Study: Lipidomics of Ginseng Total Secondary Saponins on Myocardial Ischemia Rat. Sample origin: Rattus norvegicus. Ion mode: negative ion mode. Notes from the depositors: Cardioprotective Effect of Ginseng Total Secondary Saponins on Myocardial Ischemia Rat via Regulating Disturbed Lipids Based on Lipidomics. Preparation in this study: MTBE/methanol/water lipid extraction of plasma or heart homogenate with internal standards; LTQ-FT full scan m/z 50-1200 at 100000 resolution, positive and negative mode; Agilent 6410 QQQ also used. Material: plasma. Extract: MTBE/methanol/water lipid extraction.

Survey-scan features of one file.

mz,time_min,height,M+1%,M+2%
872.565,12.60,2.5e4,57,-
794.548,12.60,1.5e4,-,-
402.790,12.60,9.3e3,-,-
855.546,12.62,2.8e4,35,-
871.583,12.62,2.7e4,51,-
744.556,12.62,1.0e4,-,-
892.608,12.62,8.6e3,58,-
854.591,12.63,4.0e6,51,13
427.296,12.63,1.2e5,52,-
844.564,12.63,5.6e4,45,26
922.581,12.63,4.7e4,54,18
427.301,12.63,3.5e4,51,-
827.629,12.63,1.9e4,57,-
855.441,12.63,7.0e3,-,-
854.806,12.63,6.9e3,48,-
938.554,12.63,6.9e3,-,-
794.572,12.65,1.5e4,48,-
863.567,12.65,8.1e3,-,-
853.644,12.67,2.9e4,75,50
864.569,12.67,7.1e3,-,-
582.511,12.68,1.9e4,30,-
830.591,12.70,3.5e6,47,11
415.296,12.70,1.0e5,51,-
415.301,12.70,2.9e4,46,-
831.575,12.70,1.9e4,39,-
848.587,12.70,1.3e4,42,-
830.803,12.70,7.0e3,38,-
898.580,12.72,9.0e4,48,14
820.564,12.72,5.2e4,44,31
770.571,12.72,2.4e4,61,-
914.554,12.72,8.5e3,-,-
880.608,12.73,9.5e4,-,-
766.540,12.73,5.8e4,49,12
716.525,12.75,8.3e3,52,-
774.545,12.77,4.1e4,50,-
847.583,12.77,3.1e4,-,-
792.576,12.77,1.7e4,44,-
762.567,12.77,1.7e4,48,-
428.304,12.77,1.5e4,47,-
742.540,12.79,8.8e4,48,9
764.582,12.79,4.7e4,49,12
789.613,12.79,1.4e4,46,-
856.607,12.80,4.5e5,51,12
868.608,12.80,1.0e5,52,11
838.597,12.80,4.0e4,53,8
818.592,12.80,3.0e4,58,11
924.597,12.80,2.4e4,46,-
866.629,12.80,2.0e4,48,-
788.582,12.80,1.5e4,57,-
846.579,12.80,1.4e4,-,-
790.598,12.82,1.1e5,47,10
802.561,12.82,2.7e4,42,-
841.645,12.82,2.0e4,52,17
906.624,12.82,9.2e3,51,-
858.584,12.82,8.1e3,51,-
815.629,12.82,6.7e3,-,-
882.623,12.84,2.4e5,49,12
844.607,12.84,2.0e5,51,12
840.613,12.84,5.6e4,49,14
873.598,12.84,1.3e4,35,-
441.312,12.84,7.9e3,44,-
422.304,12.84,7.3e3,45,-
912.596,12.86,1.7e4,47,-
950.612,12.86,1.2e4,49,-
872.596,12.86,1.2e4,-,-
834.579,12.86,9.0e3,63,-
892.644,12.86,8.7e3,-,-
814.598,12.86,7.6e3,45,-
861.599,12.86,7.5e3,36,-
899.614,12.86,6.5e3,58,-
776.561,12.88,2.4e4,53,-
816.613,12.88,2.0e4,49,12
885.551,12.88,1.1e4,-,-
750.545,12.89,1.2e5,49,9
826.559,12.89,5.6e4,48,25
778.577,12.89,1.4e4,44,-
818.533,12.89,1.0e4,43,-
870.625,12.89,7.9e3,43,-
806.591,12.91,6.7e5,45,11
874.580,12.91,5.4e4,40,-
403.296,12.91,2.3e4,47,-
796.564,12.91,2.2e4,43,-
746.571,12.91,9.1e3,26,-
850.561,12.91,8.5e3,-,-
864.551,12.91,7.7e3,-,-
416.304,12.93,2.5e4,49,-
700.530,12.93,1.2e4,37,-
794.572,12.93,6.7e3,39,-
803.629,12.95,7.0e4,53,14
900.595,12.95,4.6e4,49,10
822.579,12.95,3.1e4,80,33
752.562,12.95,1.9e4,46,-
833.590,12.95,1.5e4,27,-
908.640,12.95,1.3e4,54,-
871.615,12.95,8.9e3,51,-
820.620,12.95,6.9e3,-,-
832.607,12.96,8.4e5,47,11
829.644,12.96,2.9e5,48,12
849.598,12.96,1.8e4,41,14
726.545,12.96,1.7e4,32,-
414.822,12.96,9.4e3,50,-
772.587,12.96,7.6e3,-,-
858.623,12.98,1.7e5,53,14
427.830,12.98,4.7e4,59,-
877.217,12.98,1.4e4,84,51
939.623,12.98,9.5e3,37,-
855.659,13.00,1.6e6,50,12
845.631,13.00,4.8e4,77,29
872.651,13.00,3.1e4,55,18
795.639,13.00,1.3e4,62,-
427.835,13.00,1.3e4,41,-
728.561,13.00,9.4e3,-,-
923.648,13.02,7.0e4,51,16
884.640,13.02,3.3e4,46,-
897.632,13.02,2.1e4,47,19
819.616,13.02,1.1e4,-,-
913.620,13.03,9.7e3,72,33
926.612,13.03,9.4e3,59,-
991.636,13.03,6.8e3,62,-
744.556,13.07,1.8e4,39,-
820.608,13.07,1.7e4,59,22
910.656,13.07,1.5e4,54,-
852.658,13.07,7.9e3,29,-
853.577,13.09,1.9e4,-,-
846.622,13.11,2.0e4,-,-
778.577,13.12,4.6e4,48,10
875.687,13.12,2.4e4,53,15
804.593,13.12,1.8e4,55,-
792.614,13.12,1.2e4,36,-
846.563,13.12,6.6e3,47,-
817.644,13.14,4.0e4,51,11
780.593,13.14,2.6e4,50,12
868.645,13.14,1.8e4,47,14
894.660,13.14,9.6e3,62,-
888.679,13.14,7.2e3,-,-
885.631,13.14,6.8e3,69,-
818.630,13.14,6.7e3,50,-
869.677,13.16,2.4e4,51,13
920.677,13.16,1.4e4,61,-
872.639,13.16,1.1e4,48,-
843.660,13.18,3.9e5,47,13
911.648,13.18,4.6e4,57,15
833.632,13.18,3.1e4,-,-
860.651,13.18,2.5e4,48,14
421.830,13.18,1.4e4,51,-
901.619,13.18,1.2e4,43,-
872.684,13.22,1.4e4,39,17
824.595,13.22,1.1e4,-,-
806.608,13.22,1.1e4,52,-
834.623,13.23,1.6e5,55,15
860.639,13.23,5.4e4,51,9
902.611,13.23,1.8e4,63,-
851.613,13.23,9.7e3,-,-
936.671,13.25,2.1e4,61,15
910.655,13.25,1.3e4,46,-
728.561,13.25,8.3e3,-,-
942.658,13.27,7.9e3,-,-
994.655,13.27,7.7e3,-,-
925.663,13.29,1.3e5,56,16
849.642,13.29,2.1e4,53,-
896.688,13.29,1.4e4,51,-
942.638,13.29,8.2e3,-,-
857.675,13.30,2.8e6,53,14
428.838,13.30,8.3e4,60,-
874.666,13.30,5.2e4,51,15
428.843,13.30,2.3e4,55,-
858.717,13.30,8.7e3,24,-
754.577,13.30,7.1e3,39,-
831.660,13.32,4.0e5,50,14
899.648,13.32,4.3e4,47,12
797.655,13.32,3.0e4,41,-
886.655,13.32,2.5e4,56,12
912.671,13.32,2.4e4,56,-
771.639,13.32,1.2e4,-,-
415.830,13.32,1.0e4,-,-
847.647,13.34,7.5e4,68,17
857.642,13.34,1.7e4,70,39
941.637,13.34,1.6e4,-,-
821.632,13.34,1.5e4,39,25
756.593,13.34,1.2e4,-,-
883.692,13.35,2.3e4,49,17
951.235,13.37,2.3e4,70,62
915.636,13.37,1.6e4,59,28
993.652,13.37,1.4e4,-,-
854.673,13.39,2.5e4,56,-
690.605,13.39,2.3e4,42,-
828.658,13.39,2.0e4,53,-
664.589,13.39,7.8e3,35,-
680.576,13.39,7.2e3,67,-
859.696,13.43,2.4e4,72,18
806.608,13.43,1.9e4,45,-
830.593,13.43,1.5e4,-,-
600.390,13.43,1.3e4,-,-
833.680,13.43,8.1e3,60,-
808.623,13.46,1.6e4,58,-
877.703,13.46,1.2e4,57,-
939.643,13.46,8.5e3,47,-
896.674,13.46,6.5e3,-,-
845.675,13.48,1.3e6,49,12
913.663,13.48,1.2e5,51,13
835.647,13.48,5.6e4,56,27
422.838,13.48,4.0e4,60,-
903.634,13.48,2.3e4,53,29
900.670,13.48,1.6e4,58,-
939.678,13.48,1.5e4,54,19
929.637,13.48,1.4e4,54,-
422.843,13.48,1.1e4,-,-
890.694,13.48,7.3e3,-,-
888.682,13.48,7.2e3,66,-
871.691,13.50,1.4e5,56,14
713.474,13.50,1.1e5,38,33
862.666,13.50,5.3e4,44,16
785.655,13.50,1.9e4,48,-
710.631,13.50,1.2e4,48,-
981.651,13.50,1.2e4,61,-
884.686,13.50,1.1e4,59,-
861.663,13.50,8.7e3,-,-
930.656,13.50,8.6e3,50,-
684.615,13.50,7.7e3,-,-
874.700,13.53,3.0e4,54,13
826.559,13.55,5.0e4,-,-
845.651,13.55,8.0e3,-,-
796.668,13.55,7.3e3,-,-
842.674,13.57,3.2e4,43,-
938.687,13.57,2.1e4,43,-
964.704,13.57,1.0e4,52,-
678.604,13.57,9.0e3,40,-
888.670,13.59,8.1e3,52,-
593.356,13.59,7.1e3,-,-
917.651,13.62,2.6e4,-,-
940.703,13.62,8.6e3,-,-
885.707,13.64,6.4e4,55,19
914.686,13.64,3.6e4,56,17
898.702,13.64,1.6e4,-,-
919.646,13.64,6.5e3,56,-
859.690,13.66,2.5e6,51,12
849.662,13.66,7.9e4,51,26
876.681,13.66,6.2e4,55,13
429.851,13.66,2.3e4,46,-
652.625,13.66,9.5e3,25,-
860.778,13.66,6.8e3,-,-
927.679,13.68,1.6e5,52,16
429.845,13.68,7.6e4,65,-
799.670,13.68,3.2e4,55,16
698.631,13.68,1.9e4,55,-
724.507,13.68,1.4e4,29,-
860.733,13.68,9.4e3,21,-
860.760,13.68,7.3e3,-,-
943.653,13.69,2.2e4,45,-
646.615,13.69,1.9e4,38,-
899.706,13.69,9.3e3,-,-
692.620,13.71,1.3e5,45,10
666.604,13.71,4.7e4,52,12
682.592,13.71,2.5e4,62,42
995.667,13.71,1.7e4,53,-
731.631,13.71,1.3e4,60,-
918.654,13.71,1.3e4,-,-
656.576,13.71,1.2e4,36,-
944.672,13.71,9.6e3,48,-
760.608,13.71,7.8e3,62,-
709.611,13.73,1.2e4,41,-
810.683,13.73,7.9e3,54,-
620.599,13.73,7.7e3,34,-
856.689,13.74,7.1e4,60,15
846.661,13.74,1.0e4,62,28
924.677,13.74,9.3e3,38,-
1025.257,13.78,2.3e4,87,70
861.712,13.80,9.3e3,55,20
873.684,13.80,8.9e3,-,-
829.559,13.80,6.7e3,-,-
716.475,13.82,1.3e4,-,-
873.707,13.84,4.3e5,53,13
941.696,13.84,4.7e4,55,20
863.679,13.84,3.2e4,55,28
890.698,13.84,2.4e4,52,12
436.854,13.84,1.5e4,53,-
1009.684,13.84,1.3e4,43,-
931.667,13.84,1.2e4,67,23
712.647,13.85,7.5e4,51,9
666.641,13.85,2.0e4,51,12
702.618,13.85,2.0e4,48,28
729.637,13.85,1.3e4,41,-
780.634,13.85,8.3e3,49,-
680.620,13.89,1.1e5,45,10
697.611,13.89,1.5e4,51,-
634.616,13.89,1.5e4,44,-
706.636,13.89,1.4e4,50,-
870.705,13.89,1.1e4,58,-
748.608,13.89,8.5e3,48,-
670.592,13.91,2.3e4,45,37
854.580,13.93,7.7e3,-,-
740.494,13.98,4.2e4,36,9
857.677,14.00,7.6e3,-,-
726.662,14.04,2.4e4,55,14
716.633,14.04,6.7e3,56,-
887.725,14.07,3.6e4,58,15
720.652,14.07,2.2e4,42,-
733.648,14.07,1.4e4,48,-
694.636,14.09,4.8e5,45,10
684.607,14.09,7.1e4,46,34
711.626,14.09,5.9e4,43,10
648.631,14.09,3.2e4,51,-
762.624,14.09,3.2e4,45,13
696.652,14.20,7.3e3,50,-
740.678,14.24,1.3e4,48,-
1099.277,14.24,1.1e4,87,89
698.623,14.25,2.1e4,43,38
725.642,14.25,1.1e4,53,-
662.647,14.25,8.6e3,41,-
708.652,14.27,8.6e4,50,11
988.777,14.38,6.6e3,59,-
722.667,14.51,1.2e4,66,-
868.742,14.56,1.2e4,59,15
868.742,14.76,8.6e3,68,-
1174.297,14.76,6.9e3,80,65
855.597,15.11,8.4e3,-,-
1013.830,15.22,8.7e3,66,-
713.475,15.26,2.8e4,40,34
740.494,15.26,8.1e3,43,-
853.579,15.26,6.6e3,-,-
949.673,15.33,7.0e3,-,-
713.474,15.77,4.8e4,41,31
740.494,15.77,1.9e4,37,-
828.555,15.77,7.7e3,45,-
854.594,15.97,1.3e4,-,-
978.853,16.06,2.0e4,74,22
952.836,16.09,7.7e3,59,-
978.853,16.33,2.2e4,62,24
952.837,16.39,7.6e3,55,-
966.853,16.42,9.7e3,71,22
966.853,16.73,8.1e3,79,-
980.868,16.75,3.9e4,65,26
970.840,16.75,6.6e3,62,31
956.868,17.01,1.0e4,58,-
980.869,17.06,3.3e4,73,23
932.868,17.68,7.8e3,59,-
